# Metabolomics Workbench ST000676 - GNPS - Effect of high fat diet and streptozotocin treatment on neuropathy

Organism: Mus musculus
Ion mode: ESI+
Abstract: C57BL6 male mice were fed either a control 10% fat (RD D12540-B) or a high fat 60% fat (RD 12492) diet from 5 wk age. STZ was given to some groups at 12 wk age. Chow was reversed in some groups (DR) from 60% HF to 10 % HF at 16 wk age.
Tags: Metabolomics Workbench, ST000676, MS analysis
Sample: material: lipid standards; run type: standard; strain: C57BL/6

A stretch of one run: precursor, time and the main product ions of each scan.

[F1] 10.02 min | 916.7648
281.0520	11
355.0619	9
355.0785	8
371.0973	8
372.1031	27
445.1274	10
821.4727	9
833.5278	12
851.5059	15
916.7640	100

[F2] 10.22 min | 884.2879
578.8279	1
579.8230	20
580.8311	18
581.8350	7
610.8837	1
611.8790	11
612.8871	9
613.8936	3
884.2819	100

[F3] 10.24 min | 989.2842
281.0535	12
341.0236	12
355.0689	21
371.1046	32
429.0876	10
445.1228	20
445.1447	8
503.0788	5
929.4436	7
989.2833	100

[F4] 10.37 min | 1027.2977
281.0491	6
341.0207	7
355.0709	19
356.0694	6
371.1013	18
429.0908	8
430.0912	4
445.1214	9
447.1217	3
1027.2953	100

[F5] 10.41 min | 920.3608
612.8875	2
613.8933	20
614.8964	39
615.8989	42
616.9028	3
917.4158	1
920.3535	100

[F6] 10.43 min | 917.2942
610.8757	3
610.9224	2
611.8796	31
612.8852	100
613.8911	79
614.8962	22
615.8985	2
914.4180	5

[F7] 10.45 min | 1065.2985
355.0708	13
371.1035	16
430.0867	9
503.1092	9
920.2871	7
922.2894	39
922.3198	13
923.3014	17
925.3309	14
1065.3076	100

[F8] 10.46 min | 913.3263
607.8593	2
608.8590	21
609.8669	26
610.8734	20
611.8792	15
612.8875	9
613.8918	4
913.3241	100

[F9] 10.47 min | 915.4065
609.8658	11
610.8749	96
611.8815	100
612.8874	64
613.8922	25
614.8975	3
912.4012	2

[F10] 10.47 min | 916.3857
610.8718	12
611.8792	100
612.8861	91
613.8915	39
614.8939	5
913.4152	2

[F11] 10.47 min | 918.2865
611.8823	2
612.8863	18
613.8915	100
614.8985	19
615.8993	1
915.4155	2

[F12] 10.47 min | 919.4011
612.8825	6
613.8932	59
614.8966	100
615.9000	7

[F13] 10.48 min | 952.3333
59.0617	2
845.5309	2
935.6724	2
952.3388	100

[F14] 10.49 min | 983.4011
88.1116	14
923.3040	96
923.3423	61
925.3027	71
983.3902	100

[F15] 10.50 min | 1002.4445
102.1293	5
917.2863	12
920.2563	51
920.3069	19
1002.4462	100

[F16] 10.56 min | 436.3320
113.1308	4
149.0258	26
167.0303	3
217.0574	4
279.1566	17
377.1165	9
377.1383	15
391.2795	26
395.1060	23
436.3354	100

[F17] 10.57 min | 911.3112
606.8564	15
607.8527	11
608.8575	13
608.8997	2
609.8768	9
610.8380	1
610.8832	7
611.8671	5
612.8912	3
911.3119	100

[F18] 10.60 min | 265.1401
121.0277	4
149.0222	100
182.1292	1
191.0638	4
196.9581	2
205.0849	10
223.0869	1
223.0964	1
223.9682	3

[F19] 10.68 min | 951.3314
613.8923	28
614.8978	43
644.9377	3
645.9508	50
646.9526	100
647.9521	5
951.3285	40

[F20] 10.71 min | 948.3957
610.8729	1
611.8823	6
612.8820	6
613.8922	4
642.9338	1
643.9385	16
644.9419	11
645.9477	5
945.3707	2
948.3989	100

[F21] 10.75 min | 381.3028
60.0820	3
102.1276	100
103.1311	45
149.0212	3
150.0277	2
226.9888	2
279.1604	3
280.0986	1
280.1638	4
320.9401	1

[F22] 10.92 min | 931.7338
871.7523	8
871.7865	15
871.8314	2
872.7450	1
872.7900	8
873.7753	17
873.8073	9
931.7349	100

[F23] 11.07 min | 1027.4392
225.1952	1
616.9182	2
633.9300	10
634.9349	75
635.9398	9
760.0189	13
761.0244	1
902.3333	1
902.3740	2
1027.4323	100

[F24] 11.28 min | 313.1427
91.0550	82
149.0237	100
170.0810	5
205.0835	34
226.9820	5
239.0702	11
253.0085	5
269.0387	9
296.2042	5
313.1458	76

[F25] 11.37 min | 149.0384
65.0406	82
80.0269	4
93.0340	45
121.0284	100

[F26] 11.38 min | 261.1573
98.9743	100
99.9761	37
140.0024	23
141.0077	61
142.0317	20
159.9030	21
176.0299	19
201.0247	16
201.0595	42
242.9709	26

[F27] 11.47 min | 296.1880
121.0287	3
149.0230	100
205.0860	21
279.1596	25

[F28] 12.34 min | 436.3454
113.0619	3
149.0238	30
167.0375	3
261.0412	9
263.0555	6
279.1516	5
377.1262	35
391.2841	49
395.1034	3
436.3429	100
